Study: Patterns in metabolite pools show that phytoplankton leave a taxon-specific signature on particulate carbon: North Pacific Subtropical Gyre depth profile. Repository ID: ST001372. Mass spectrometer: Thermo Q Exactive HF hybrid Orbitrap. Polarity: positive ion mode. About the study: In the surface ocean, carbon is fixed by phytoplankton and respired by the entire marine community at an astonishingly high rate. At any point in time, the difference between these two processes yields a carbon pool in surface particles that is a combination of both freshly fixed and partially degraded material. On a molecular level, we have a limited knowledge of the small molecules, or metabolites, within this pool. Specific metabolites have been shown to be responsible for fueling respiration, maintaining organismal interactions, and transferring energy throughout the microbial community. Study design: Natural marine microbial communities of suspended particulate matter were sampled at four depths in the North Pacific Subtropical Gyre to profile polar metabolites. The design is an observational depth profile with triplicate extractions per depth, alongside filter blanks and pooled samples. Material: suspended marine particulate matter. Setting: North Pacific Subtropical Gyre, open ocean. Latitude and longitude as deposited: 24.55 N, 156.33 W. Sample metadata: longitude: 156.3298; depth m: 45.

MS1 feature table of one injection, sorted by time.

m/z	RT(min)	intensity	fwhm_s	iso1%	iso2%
91.055	0.02	6.0e5	5	-	-
103.076	0.02	1.7e5	4	-	-
117.091	0.02	1.4e5	4	-	-
121.065	0.02	1.4e5	2	-	-
105.070	0.02	1.2e5	4	-	-
163.112	0.02	8.5e4	5	-	-
133.101	0.02	4.4e4	2	-	-
115.073	0.02	4.0e4	4	-	-
163.097	0.02	3.6e5	2	-	-
298.082	0.02	3.1e5	4	-	-
299.079	0.02	2.2e5	4	-	-
118.069	0.02	1.2e5	31	-	-
121.101	0.02	1.2e5	4	-	-
133.068	0.02	1.1e5	4	-	-
255.268	0.02	9.4e4	4	-	-
167.056	0.02	8.1e4	4	-	-
171.174	0.02	4.8e4	4	-	-
119.086	0.03	2.3e5	4	-	-
115.112	0.03	1.8e5	4	-	-
125.024	0.03	7.3e4	3	-	-
214.902	0.03	4.7e4	4	-	-
123.044	0.03	7.1e4	3	-	-
129.128	0.03	5.6e4	4	-	-
161.026	0.03	4.1e4	3	-	-
214.129	0.04	4.5e4	4	-	-
121.065	0.04	1.4e5	4	-	-
157.159	0.04	3.9e4	4	-	-
214.125	0.05	6.0e4	6	-	-
104.037	0.05	3.9e4	2	-	-
239.237	0.06	1.3e5	4	-	-
253.101	0.06	1.0e5	3	-	-
148.039	0.06	5.6e4	4	-	-
214.026	0.06	4.3e4	1	-	-
137.082	0.07	5.0e5	6	-	-
164.118	0.07	4.8e5	2	-	-
126.066	0.07	4.3e5	3	-	-
149.082	0.07	3.5e5	4	-	-
98.048	0.07	3.4e5	3	-	-
202.109	0.07	3.0e5	2	-	-
167.093	0.07	2.2e5	4	-	-
139.074	0.07	1.9e5	1	-	-
109.040	0.07	1.8e5	2	-	-
105.045	0.07	1.5e5	2	-	-
154.061	0.07	1.4e5	2	-	-
96.056	0.07	1.3e5	20	-	-
267.268	0.07	1.2e5	4	-	-
140.058	0.07	1.2e5	2	-	-
194.129	0.07	1.1e5	2	-	-
137.095	0.07	1.1e5	1	-	-
180.090	0.07	1.0e5	1	-	-
178.134	0.07	9.8e4	1	-	-
93.045	0.07	8.3e4	3	-	-
226.089	0.07	7.0e4	3	-	-
222.160	0.07	6.1e4	1	-	-
208.145	0.07	5.3e4	1	-	-
132.056	0.07	5.1e4	2	-	-
94.041	0.07	4.2e4	1	-	-
200.094	0.07	3.9e4	1	-	-
96.069	0.08	5.5e4	31	-	-
155.118	0.08	4.9e4	4	-	-
139.988	0.09	4.2e5	4	-	-
151.035	0.09	4.1e5	1	-	-
112.018	0.09	4.1e5	2	-	-
156.991	0.09	3.3e5	18	-	-
184.043	0.09	1.6e5	7	-	-
194.104	0.09	6.2e4	2	-	-
165.077	0.09	5.8e4	6	-	-
180.113	0.09	3.9e4	4	-	-
197.104	0.10	5.6e5	9	-	-
150.103	0.10	5.0e5	3	7	-
138.066	0.10	4.6e5	6	-	-
110.072	0.10	3.6e5	4	-	-
138.103	0.10	3.0e5	30	-	-
151.098	0.10	2.9e5	2	-	-
111.056	0.10	2.8e5	22	-	-
124.051	0.10	2.5e5	3	-	-
136.087	0.10	2.3e5	4	-	-
100.051	0.10	2.2e5	17	-	-
154.098	0.10	2.1e5	12	-	-
95.061	0.10	1.9e5	30	-	-
169.109	0.10	1.6e5	2	-	-
200.973	0.10	1.6e5	20	-	-
163.098	0.10	1.4e5	11	-	-
148.087	0.10	1.4e5	11	-	-
195.994	0.10	1.2e5	27	-	-
141.066	0.10	1.2e5	30	-	-
178.991	0.10	1.0e5	17	-	-
135.067	0.10	8.9e4	5	-	-
141.102	0.10	8.6e4	5	-	-
134.072	0.10	7.7e4	4	-	-
123.092	0.10	7.2e4	22	-	-
177.114	0.10	7.2e4	3	-	-
123.067	0.10	7.1e4	4	-	-
178.109	0.10	6.9e4	3	-	-
114.972	0.10	6.1e4	5	-	-
172.978	0.10	5.7e4	4	-	-
121.076	0.10	5.7e4	3	-	-
108.056	0.10	5.7e4	5	-	-
164.082	0.10	5.5e4	16	-	-
193.109	0.10	5.4e4	3	-	-
207.125	0.10	5.4e4	3	-	-
137.071	0.10	5.1e4	28	-	-
242.048	0.10	4.8e4	2	-	-
191.093	0.10	4.6e4	3	-	-
177.077	0.10	4.5e4	5	-	-
166.991	0.10	4.4e4	6	-	-
136.051	0.10	4.4e4	4	-	-
154.967	0.10	4.4e4	3	-	-
117.055	0.10	3.9e4	2	-	-
125.071	0.10	3.2e5	31	-	-
118.050	0.10	2.4e5	29	-	-
165.983	0.10	2.3e5	7	-	-
156.077	0.10	2.3e5	30	-	-
101.035	0.10	1.6e5	13	-	-
166.098	0.10	1.5e5	19	-	-
153.077	0.10	1.4e5	5	-	-
97.040	0.10	1.0e5	31	-	-
125.964	0.10	7.4e4	3	-	-
141.077	0.10	5.5e4	29	-	-
214.118	0.10	4.7e4	2	-	-
231.088	0.10	4.3e4	2	-	-
168.077	0.11	9.6e4	29	-	-
143.045	0.11	6.2e4	30	-	-
97.515	0.11	5.3e4	8	-	-
149.941	0.11	1.2e5	9	-	-
137.108	0.12	5.1e4	28	-	-
129.979	0.12	4.6e4	29	-	-
198.107	0.12	4.1e4	4	-	-
151.938	0.13	4.2e4	7	-	-
129.103	0.13	2.4e5	29	-	-
160.108	0.13	1.4e5	29	-	-
181.109	0.13	1.3e5	29	-	-
159.077	0.13	1.1e5	29	-	-
174.124	0.13	9.5e4	29	-	-
151.098	0.13	9.2e4	2	-	-
185.140	0.13	7.9e4	29	-	-
172.072	0.13	7.4e4	29	-	-
157.109	0.13	5.5e4	30	-	-
204.098	0.13	5.1e4	6	-	-
105.066	0.13	4.1e4	6	-	-
183.124	0.14	1.4e5	29	-	-
189.959	0.14	3.9e4	17	-	-
115.076	0.15	5.4e5	12	-	-
172.957	0.15	5.0e5	29	-	-
174.954	0.15	1.4e5	29	-	-
238.130	0.15	5.7e4	29	-	-
135.044	0.15	5.4e4	19	-	-
93.022	0.16	2.7e5	10	-	-
94.006	0.16	7.4e4	11	-	-
171.102	0.16	5.6e4	7	-	-
129.091	0.16	4.7e5	11	7	-
139.112	0.16	2.4e5	18	-	-
151.112	0.16	1.1e5	20	-	-
142.159	0.16	7.7e4	9	-	-
97.102	0.16	5.0e4	20	-	-
167.143	0.17	5.7e4	27	-	-
100.040	0.17	4.8e5	30	-	-
143.107	0.17	3.7e5	15	-	-
95.086	0.17	3.2e5	23	-	-
157.123	0.17	2.3e5	21	-	-
95.019	0.17	1.1e5	10	-	-
137.060	0.17	9.2e4	23	-	-
170.129	0.17	6.3e4	29	-	-
113.097	0.18	3.7e5	13	-	-
125.096	0.18	3.6e5	16	-	-
111.081	0.18	3.1e5	15	-	-
122.060	0.18	7.4e4	25	-	-
103.095	0.18	7.4e4	17	-	-
162.969	0.18	5.5e4	16	-	-
99.081	0.19	5.4e5	13	-	-
169.141	0.19	6.8e4	16	-	-
145.122	0.19	6.1e4	19	-	-
111.045	0.19	5.8e5	1	-	-
127.112	0.19	2.8e5	19	-	-
108.045	0.19	7.0e4	13	-	-
133.065	0.19	6.4e4	17	-	-
123.117	0.20	1.2e5	27	-	-
173.092	0.20	8.3e4	29	-	-
519.140	0.20	7.8e4	24	-	-
110.522	0.20	1.2e5	3	-	-
170.027	0.21	3.9e5	5	-	-
248.051	0.21	9.0e4	7	-	-
236.072	0.21	8.9e4	23	-	-
163.076	0.21	8.4e4	27	-	-
91.059	0.21	4.3e4	8	-	-
149.096	0.21	4.0e4	20	-	-
219.174	0.21	3.9e4	27	-	-
231.116	0.21	5.9e5	1	-	-
94.066	0.21	5.7e5	19	-	-
100.113	0.21	5.6e5	2	-	-
230.085	0.21	5.3e5	2	12	-
127.087	0.21	5.1e5	30	-	-
226.053	0.21	4.4e5	3	-	-
128.107	0.21	3.6e5	30	-	-
113.060	0.21	3.5e5	18	-	-
98.061	0.21	2.7e5	29	-	-
116.107	0.21	2.7e5	15	-	-
130.087	0.21	2.4e5	19	-	-
141.091	0.21	2.4e5	21	-	-
127.076	0.21	2.3e5	21	-	-
